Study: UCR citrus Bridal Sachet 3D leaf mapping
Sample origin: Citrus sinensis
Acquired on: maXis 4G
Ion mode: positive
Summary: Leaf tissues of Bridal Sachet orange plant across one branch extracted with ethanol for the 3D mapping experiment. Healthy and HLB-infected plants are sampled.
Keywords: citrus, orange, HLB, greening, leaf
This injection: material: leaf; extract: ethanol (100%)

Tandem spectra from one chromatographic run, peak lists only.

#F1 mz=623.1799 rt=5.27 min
10-50%: [371.0700; 373.0927; 402.0762; 409.0832; 416.0978; 425.1238; 593.1440; 616.1638]
above 50% of base peak: [401.0720; 623.1802]

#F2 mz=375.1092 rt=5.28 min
below 10%: [169.0123; 330.0379; 342.0741; 346.0667; 373.1303]
10-50%: [327.0509; 345.0615; 360.0866; 373.2566]
above 50% of base peak: [375.1096]

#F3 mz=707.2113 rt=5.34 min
below 10%: [158.0704; 207.0243; 284.1531; 302.0223; 350.0797; 389.1196; 510.2735]
10-50%: [335.0602; 366.1037]
above 50% of base peak: [365.1017]

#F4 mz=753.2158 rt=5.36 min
below 10%: [349.2417; 350.0774; 367.0969; 407.2382; 411.1062]
10-50%: [335.0517; 366.1019]
above 50% of base peak: [365.1007]

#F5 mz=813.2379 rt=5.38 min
below 10%: [409.1615; 409.2561; 410.0870; 427.0808]
10-50%: [395.0751; 408.2444; 411.1050; 426.1267]
above 50% of base peak: [407.2397; 425.1240]

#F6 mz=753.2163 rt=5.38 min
below 10%: [229.1422; 335.0512; 337.1336; 407.1224; 715.3806]
10-50%: [366.1060; 408.2440; 409.2570]
above 50% of base peak: [365.0986; 407.2417]

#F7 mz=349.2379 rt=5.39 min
10-50%: [122.0675; 123.1206; 133.1000; 161.0442; 161.1350; 203.1478; 206.1831; 268.9347; 347.6888]
above 50% of base peak: [349.2394]

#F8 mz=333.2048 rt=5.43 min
below 10%: [85.0699; 95.0287; 125.0998; 151.0943; 209.1077; 225.0657; 270.1047; 305.2190]
above 50% of base peak: [331.1913; 333.2056]

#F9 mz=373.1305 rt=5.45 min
10-50%: [167.1453; 169.0165; 241.1856; 275.2045; 297.0830; 315.0814; 343.0851; 345.0625]
above 50% of base peak: [371.2402; 373.1304]

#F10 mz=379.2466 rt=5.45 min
below 10%: [117.0897; 123.0372; 135.1096; 142.9662; 255.1731; 269.1497; 309.1868; 334.2105]
10-50%: [377.2402]
above 50% of base peak: [379.2486]

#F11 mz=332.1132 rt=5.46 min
below 10%: [312.9168; 316.0844; 317.0934]
10-50%: [256.0588; 284.0603; 286.0728; 288.0867; 299.0817; 302.0653]
above 50% of base peak: [332.1153]

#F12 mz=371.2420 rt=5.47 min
below 10%: [83.0811; 151.1077; 153.0208; 225.1484; 241.1152; 293.1337; 327.0758; 343.0801; 345.0625]
above 50% of base peak: [371.2425]

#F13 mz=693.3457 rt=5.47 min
below 10%: [178.0986; 305.0258; 366.0922]
10-50%: [117.0883; 133.0833; 329.1048; 425.1227; 465.2178]
above 50% of base peak: [373.1288; 693.3491]

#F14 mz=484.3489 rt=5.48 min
below 10%: [175.1294]
10-50%: [117.0951; 159.1010; 217.1453; 267.1003; 348.0213; 416.2090; 467.3252; 484.3521]
above 50% of base peak: [101.0562]

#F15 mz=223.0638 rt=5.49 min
10-50%: [132.0042; 135.1172; 191.0009; 205.1241; 207.0279; 208.8831]
above 50% of base peak: [209.0128; 223.0607]

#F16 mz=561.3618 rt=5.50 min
below 10%: [99.0390; 133.0820; 269.0693; 273.2273; 327.0455; 437.2883; 558.4128; 559.3365; 559.4206]
above 50% of base peak: [561.3648]

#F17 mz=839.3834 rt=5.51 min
below 10%: [403.2092; 410.2619; 411.0953; 425.0846; 456.1344]
10-50%: [405.2262; 408.2452; 409.2523; 455.1325]
above 50% of base peak: [407.2424]

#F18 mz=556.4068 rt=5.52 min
below 10%: [115.0320; 530.2857]
10-50%: [117.0858; 172.0765; 233.1826; 234.1774; 291.2196; 553.3094]
above 50% of base peak: [175.1321; 556.4053]

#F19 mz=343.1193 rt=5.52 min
below 10%: [305.1721]
10-50%: [133.0839; 211.0611; 280.0630; 285.0753; 299.0858; 313.0660; 314.0742; 328.0961]
above 50% of base peak: [343.1216]

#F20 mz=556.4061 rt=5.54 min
below 10%: [115.0692; 223.1460; 347.2452]
10-50%: [117.0903; 173.1085; 231.1555; 233.1763; 553.2882]
above 50% of base peak: [175.1312; 556.4091]

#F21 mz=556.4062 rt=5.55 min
below 10%: [99.0731; 131.0732; 176.1392]
10-50%: [115.0742; 117.0891; 175.1293; 233.1773; 517.2063; 539.3864]
above 50% of base peak: [556.4063]

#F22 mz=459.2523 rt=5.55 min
below 10%: [157.0991; 171.1132; 183.0389; 201.0517; 260.2090; 361.0939]
10-50%: [241.1971; 259.2052; 334.2483]
above 50% of base peak: [333.2426]

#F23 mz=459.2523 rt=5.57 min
below 10%: [98.9799; 127.0165; 171.1137; 241.1946; 260.2145; 334.2499; 459.2478]
10-50%: [201.0546; 259.2043]
above 50% of base peak: [333.2424]

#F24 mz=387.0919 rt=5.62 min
above 50% of base peak: [194.0143; 298.0895; 313.0686; 328.0939; 331.0707; 343.0785; 356.0866; 359.0759; 372.0632; 387.0956]

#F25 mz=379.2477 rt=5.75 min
below 10%: [95.0466; 131.0444; 220.1053; 249.0688; 254.1323; 279.1526; 299.2046; 377.1219]
10-50%: [377.2274]
above 50% of base peak: [379.2471]

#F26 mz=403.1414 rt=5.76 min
below 10%: [265.0753; 269.1826; 301.0718; 313.0693; 358.0675; 401.2459]
10-50%: [374.0953; 388.1117]
above 50% of base peak: [373.0939; 403.1413]

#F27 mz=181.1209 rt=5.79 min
below 10%: [91.0489; 95.0807; 145.0562; 159.9684; 166.0876]
10-50%: [79.0516; 135.0796; 153.0919; 163.1112]
above 50% of base peak: [107.0816]

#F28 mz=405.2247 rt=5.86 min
below 10%: [123.0757; 195.1385; 212.0622; 247.0907; 259.9598; 317.1427; 373.0951]
10-50%: [269.1783; 403.1460]
above 50% of base peak: [405.2249]

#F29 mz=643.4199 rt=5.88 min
below 10%: [197.1377; 239.1685; 255.0249; 383.2579; 640.3123]
10-50%: [183.1141; 334.2133; 335.2083; 443.1620]
above 50% of base peak: [333.2047]

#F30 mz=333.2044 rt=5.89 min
below 10%: [165.0579; 179.0831; 201.0364; 229.1820; 237.0959; 249.1138; 261.1886; 269.2188; 331.1877]
above 50% of base peak: [333.2011]

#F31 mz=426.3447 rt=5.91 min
10-50%: [101.0935; 107.0841; 115.0711; 329.0760; 330.0728; 371.0760; 410.3221]
above 50% of base peak: [117.0870; 175.1328; 409.3158]

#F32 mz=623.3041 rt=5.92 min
10-50%: [324.1508; 621.4176]
above 50% of base peak: [323.1467]

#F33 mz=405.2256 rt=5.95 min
below 10%: [348.0803; 358.0635; 372.0866; 403.1393]
10-50%: [332.0515; 347.0801; 357.0576; 375.0709; 390.0928]
above 50% of base peak: [405.2247]

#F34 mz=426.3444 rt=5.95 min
below 10%: [426.3476]
10-50%: [117.0884; 175.1297; 233.1774; 286.0465; 301.0719; 314.0411; 409.3173]
above 50% of base peak: [329.0677; 330.0736]

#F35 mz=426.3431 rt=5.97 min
10-50%: [99.0758; 233.1756; 301.0683; 314.0380; 331.0853]
above 50% of base peak: [117.0889; 175.1336; 329.0673; 330.0726; 409.3118]

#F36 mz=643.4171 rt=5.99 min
below 10%: [149.1181; 223.1312; 275.1998; 324.1512; 331.1800; 335.2151; 641.2469]
10-50%: [323.1432; 334.2067]
above 50% of base peak: [333.2048]

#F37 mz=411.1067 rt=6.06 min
below 10%: [117.0899; 133.0768; 169.1217; 233.1738; 248.9546; 303.2390; 317.1993; 381.0564; 387.0471]
above 50% of base peak: [411.1105]

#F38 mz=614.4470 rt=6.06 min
10-50%: [115.0733; 117.0888; 175.1312; 233.1748; 234.1751; 291.2142; 569.3146; 583.3726; 607.8038]
above 50% of base peak: [614.4523]

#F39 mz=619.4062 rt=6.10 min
below 10%: [119.0527; 136.0978; 176.1356; 389.1374; 435.1983; 437.1896; 448.3077; 603.4123; 616.1871]
above 50% of base peak: [619.4053]

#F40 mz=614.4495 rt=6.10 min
10-50%: [115.0752; 171.1184; 175.1308; 231.1670; 434.1862; 437.1890; 597.4233; 599.4394]
above 50% of base peak: [117.0879; 614.4518]

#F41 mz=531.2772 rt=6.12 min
below 10%: [83.0452; 91.0491; 135.0807; 397.2031; 411.1814]
10-50%: [120.0856; 133.0624; 263.1317; 531.2753]
above 50% of base peak: [119.0833]

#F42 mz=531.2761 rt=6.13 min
below 10%: [85.0232; 129.0593; 235.1517; 263.1285; 398.2102; 411.1841]
10-50%: [120.0865; 133.0614; 531.2753]
above 50% of base peak: [119.0827]

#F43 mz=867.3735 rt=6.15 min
10-50%: [135.0805; 217.0575; 270.9585; 437.1935; 456.1781; 468.0022; 719.3481; 720.4178]
above 50% of base peak: [453.1700; 454.1721]

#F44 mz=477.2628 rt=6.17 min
10-50%: [119.0843; 127.0137; 155.0049; 333.2238; 352.2541; 353.2757; 377.1740; 461.2850; 477.2619]
above 50% of base peak: [351.2526]

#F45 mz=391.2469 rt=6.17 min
below 10%: [165.0494; 197.0050; 331.0799; 341.0669; 356.0880; 373.0982; 374.1037]
10-50%: [359.0771]
above 50% of base peak: [389.1254; 391.2451]

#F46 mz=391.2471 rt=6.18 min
below 10%: [185.0555; 313.0709; 316.0578; 332.0811; 374.0934; 389.2363]
10-50%: [341.0681; 359.0790]
above 50% of base peak: [389.1231; 391.2485]

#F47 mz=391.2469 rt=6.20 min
below 10%: [328.1012; 360.0790; 388.0672]
10-50%: [331.0911; 341.0641; 359.0734; 373.0959; 374.1035; 391.2440]
above 50% of base peak: [389.1243]

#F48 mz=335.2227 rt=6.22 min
below 10%: [161.0863; 184.9812; 199.1329; 271.0925; 285.1401; 291.1962; 314.0687; 333.1769]
10-50%: [80.0533]
above 50% of base peak: [335.2221]

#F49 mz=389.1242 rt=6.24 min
below 10%: [245.0486; 261.1909; 298.0481; 313.0735; 316.0585; 331.0810; 374.1070]
10-50%: [341.0735; 359.0821]
above 50% of base peak: [389.1256]

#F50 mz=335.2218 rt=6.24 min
below 10%: [79.0519; 163.0743; 163.1502; 217.1426; 253.1894; 271.1593; 284.1332; 333.2400]
10-50%: [217.0850]
above 50% of base peak: [335.2238]

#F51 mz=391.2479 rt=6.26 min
below 10%: [123.0765; 243.2116; 313.0731; 331.0880; 341.0743; 360.0859; 374.1008]
10-50%: [359.0775; 389.1244]
above 50% of base peak: [391.2470]

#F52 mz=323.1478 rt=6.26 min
below 10%: [121.0976; 129.0621; 137.0898; 222.0841; 233.1231; 288.0296; 300.9209; 303.8855]
10-50%: [147.0560]
above 50% of base peak: [323.1475]

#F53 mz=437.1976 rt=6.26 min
below 10%: [140.9797; 202.1112; 205.1249; 344.0339; 346.1450; 382.1128; 393.1956; 397.0796; 417.2168]
above 50% of base peak: [437.1963]

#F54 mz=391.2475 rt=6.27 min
below 10%: [143.0558; 256.0514; 330.0828; 331.0832; 341.0661; 343.0692; 359.0747; 374.0999]
10-50%: [389.1252]
above 50% of base peak: [391.2469]

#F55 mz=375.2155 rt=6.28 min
10-50%: [99.0058; 107.9654; 171.1375; 183.0423; 202.1438; 271.0600; 275.2076; 286.0902; 373.1248]
above 50% of base peak: [375.2181]

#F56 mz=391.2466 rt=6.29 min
below 10%: [265.1538; 321.1694; 331.0816; 341.0601; 343.0912; 359.0859; 374.1057; 389.1792]
above 50% of base peak: [389.1201; 391.2466]

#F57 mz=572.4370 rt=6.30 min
10-50%: [233.1730; 293.1057; 299.1483; 349.2391; 414.1444; 506.7993; 569.3026; 570.3301]
above 50% of base peak: [175.1327; 572.4399]

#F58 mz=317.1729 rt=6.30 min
10-50%: [153.0937; 166.0770; 191.1056; 195.0980; 209.1177; 282.1528]
above 50% of base peak: [181.1222; 241.1444; 269.1389; 317.1741]

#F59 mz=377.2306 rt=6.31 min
below 10%: [83.0270; 131.0874; 206.0909; 233.0773; 303.1096; 329.1030; 345.0884; 375.1079]
10-50%: [375.2098]
above 50% of base peak: [377.2321]

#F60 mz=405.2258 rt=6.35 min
below 10%: [120.9515; 173.0958; 206.0925; 237.0956; 367.2421; 368.2473]
10-50%: [373.1015; 387.2166; 403.1587]
above 50% of base peak: [405.2273]

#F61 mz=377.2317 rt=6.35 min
below 10%: [105.0665; 195.1387; 219.0504; 243.1560; 251.0909; 317.0401]
10-50%: [130.8866; 184.1121; 375.1051]
above 50% of base peak: [377.2318]

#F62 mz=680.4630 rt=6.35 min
below 10%: [210.9871; 303.9236; 321.0927; 326.1195; 364.2140; 369.2069; 370.1908; 446.9356; 600.0929]
above 50% of base peak: [680.4656]

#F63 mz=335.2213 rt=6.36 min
below 10%: [169.0948; 187.1030; 195.0678; 211.1317; 217.1778; 253.1732; 289.1786; 332.6761]
10-50%: [291.2028]
above 50% of base peak: [335.2184]

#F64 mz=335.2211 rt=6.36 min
below 10%: [110.0992; 119.0837; 123.0790; 135.0857; 155.0344; 172.9380; 258.9586; 262.0594; 270.1223]
above 50% of base peak: [335.2216]

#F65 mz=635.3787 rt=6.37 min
below 10%: [367.0868; 455.3041; 552.6876; 616.3013; 616.3627]
10-50%: [335.2480; 398.9770; 632.3411; 633.3732]
above 50% of base peak: [635.3763]

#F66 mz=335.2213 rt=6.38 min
below 10%: [107.0821; 150.0530; 155.1092; 173.1188; 255.0673; 296.9580; 301.1388; 306.0980]
10-50%: [254.0477]
above 50% of base peak: [335.2217]

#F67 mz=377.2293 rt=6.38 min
below 10%: [154.9403; 228.0955; 229.0847; 314.0838; 327.0509; 341.1339; 342.0836]
10-50%: [375.1044; 375.2111]
above 50% of base peak: [377.2305]

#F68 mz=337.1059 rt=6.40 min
below 10%: [79.0488; 107.0456; 153.1284; 173.1373; 208.1408; 244.9862; 289.1886; 319.2455]
10-50%: [335.2229]
above 50% of base peak: [337.1071]

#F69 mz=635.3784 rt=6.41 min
10-50%: [203.1474; 215.0265; 231.1554; 253.0981; 269.1597; 333.2078; 337.0726; 337.1091; 633.3569]
above 50% of base peak: [635.3771]

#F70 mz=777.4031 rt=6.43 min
below 10%: [133.0648; 255.0596; 295.2203; 377.2307; 440.1991; 512.2811; 775.4169]
10-50%: [270.1745; 549.2548]
above 50% of base peak: [777.3962]

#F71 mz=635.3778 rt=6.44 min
below 10%: [340.1755; 351.1917; 390.2343; 587.3412; 617.3351]
10-50%: [291.1194; 331.1872; 633.3595; 633.4159]
above 50% of base peak: [635.3790]

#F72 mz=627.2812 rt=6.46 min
below 10%: [267.1562; 332.1738; 479.2147]
10-50%: [315.1879; 323.1449; 331.1906; 349.2434; 507.2495; 625.3936]
above 50% of base peak: [627.2781]

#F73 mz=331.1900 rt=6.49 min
below 10%: [95.0553; 140.1387; 169.1021; 215.0796; 231.1352; 246.9059; 283.1703; 295.0909; 316.0630]
above 50% of base peak: [331.1914]

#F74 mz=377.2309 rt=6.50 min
below 10%: [177.0557; 289.0788; 301.1255; 301.2363; 323.6915; 349.1743; 375.0976]
10-50%: [319.6812]
above 50% of base peak: [375.2191; 377.2321]

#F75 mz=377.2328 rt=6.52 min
below 10%: [149.0918; 297.1517; 315.0475; 320.1382; 340.1142; 344.8634; 375.0881; 375.1388; 375.2050]
above 50% of base peak: [377.2323]

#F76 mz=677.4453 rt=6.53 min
below 10%: [115.0687; 117.0860; 260.1493; 293.2279; 359.0848; 367.4058; 453.2157; 674.4940; 675.4294]
above 50% of base peak: [677.4479]

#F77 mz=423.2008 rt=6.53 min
below 10%: [149.1317; 159.1125; 178.0882; 217.0738; 221.1857; 234.9602; 298.7068; 369.1078; 395.0817]
above 50% of base peak: [423.2014]

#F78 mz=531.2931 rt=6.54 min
below 10%: [89.0557; 117.0869; 127.1283; 165.0897; 251.1239; 281.1825; 303.1585; 479.6958; 529.3030]
above 50% of base peak: [531.2956]

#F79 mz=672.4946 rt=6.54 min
10-50%: [117.0876; 173.0519; 173.1154; 175.1303; 306.1901; 349.2646; 405.6882; 669.4132; 670.4454]
above 50% of base peak: [672.4908]

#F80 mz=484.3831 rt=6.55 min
10-50%: [159.1351; 217.1831; 233.1714; 291.2199; 447.3123; 468.3616]
above 50% of base peak: [117.0886; 175.1325; 467.3583; 484.3837]

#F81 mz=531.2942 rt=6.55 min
below 10%: [247.1317; 251.1201; 285.1680; 303.1361; 304.1602; 442.9365; 517.3647; 529.2938; 529.4116]
above 50% of base peak: [531.2943]

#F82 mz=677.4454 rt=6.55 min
below 10%: [298.1688; 363.2241; 369.1995; 416.0702; 458.7205; 466.1794; 561.3707; 674.4781; 675.4340]
above 50% of base peak: [677.4442]

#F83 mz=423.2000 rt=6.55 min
below 10%: [89.0540; 151.1289; 159.0996; 247.1130; 292.9780; 329.0671; 369.2174; 421.2101; 421.2727]
above 50% of base peak: [423.1977]

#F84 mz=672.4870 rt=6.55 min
10-50%: [117.0875; 177.1108; 276.0616; 291.2116; 349.2617; 669.4243; 670.4194; 670.4695]
above 50% of base peak: [175.1351; 672.4908]

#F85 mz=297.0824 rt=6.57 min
10-50%: [163.1084; 209.0020; 265.0199; 284.0337; 285.0275; 297.0853]
above 50% of base peak: [225.0418; 266.9987; 281.0519; 283.0345]

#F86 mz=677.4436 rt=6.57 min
below 10%: [166.0890; 175.1318; 230.1661; 271.9035; 318.2693; 351.2159; 394.2837; 674.5009; 675.4271]
above 50% of base peak: [677.4432]

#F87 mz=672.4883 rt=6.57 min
10-50%: [109.0208; 117.0883; 163.0587; 175.1324; 527.3702; 637.4418; 669.4127; 669.4527; 670.4133]
above 50% of base peak: [672.4926]

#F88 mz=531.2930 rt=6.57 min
below 10%: [251.1430; 316.0266; 323.0558; 387.0753; 403.2841; 475.2665; 476.2359; 515.3631; 529.2980]
above 50% of base peak: [531.2922]

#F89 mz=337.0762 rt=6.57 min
below 10%: [187.0156; 202.0865; 211.0231; 224.0728; 230.0984; 241.0277; 251.0230; 335.2185; 335.2461]
above 50% of base peak: [337.0747]

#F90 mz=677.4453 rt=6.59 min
below 10%: [113.8912; 347.1858; 454.2670; 540.2213; 661.2375; 673.5012; 674.5003; 675.4149; 675.4966]
above 50% of base peak: [677.4446]

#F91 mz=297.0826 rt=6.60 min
10-50%: [209.0395; 210.9926; 223.0287; 227.0228; 228.9962; 281.0488; 285.0237]
above 50% of base peak: [225.0448; 266.9981; 283.0307]

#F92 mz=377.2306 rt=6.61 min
below 10%: [196.0428; 269.1301; 342.0712; 357.0761; 360.0876; 375.1068]
10-50%: [211.0589; 375.1450; 375.2246]
above 50% of base peak: [377.2308]

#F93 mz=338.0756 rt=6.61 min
10-50%: [121.0728; 169.1124; 203.1393; 227.0971; 231.9972; 238.0830; 293.2205; 319.2269]
above 50% of base peak: [235.1697; 338.0786]

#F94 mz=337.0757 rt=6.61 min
below 10%: [139.1123; 157.0862; 167.0842; 196.1419; 207.0305; 245.1932; 250.9738; 274.1868; 319.2248]
above 50% of base peak: [337.0775]

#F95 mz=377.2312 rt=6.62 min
below 10%: [87.0768; 137.0561; 205.0842; 215.2371; 217.1569; 335.1659; 353.0490]
10-50%: [211.0613; 375.1048]
above 50% of base peak: [377.2315]

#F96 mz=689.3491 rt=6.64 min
below 10%: [207.1396; 281.1751; 326.1594; 377.2363; 437.1973; 487.3118; 488.3135; 626.1735]
10-50%: [465.2052]
above 50% of base peak: [689.3503]

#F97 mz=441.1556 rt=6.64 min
below 10%: [298.0479]
10-50%: [300.0612; 315.0862; 327.0991; 330.0748; 345.0914; 439.2012; 441.1566]
above 50% of base peak: [343.0856; 344.0899]

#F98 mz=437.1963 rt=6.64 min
below 10%: [311.0634; 315.0830; 327.0528; 331.3750; 386.0069; 407.2474; 409.0919]
10-50%: [343.0790; 344.0865]
above 50% of base peak: [437.1939]

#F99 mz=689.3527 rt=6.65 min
below 10%: [232.1294; 281.1757; 378.2301; 419.7073; 439.2354; 466.2104; 488.3083; 491.3382]
10-50%: [465.2082]
above 50% of base peak: [689.3535]

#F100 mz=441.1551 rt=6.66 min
10-50%: [315.0572; 315.0856; 316.0987; 327.0505; 330.0818; 345.0904; 438.2176]
above 50% of base peak: [343.0806; 344.0882; 441.1559]
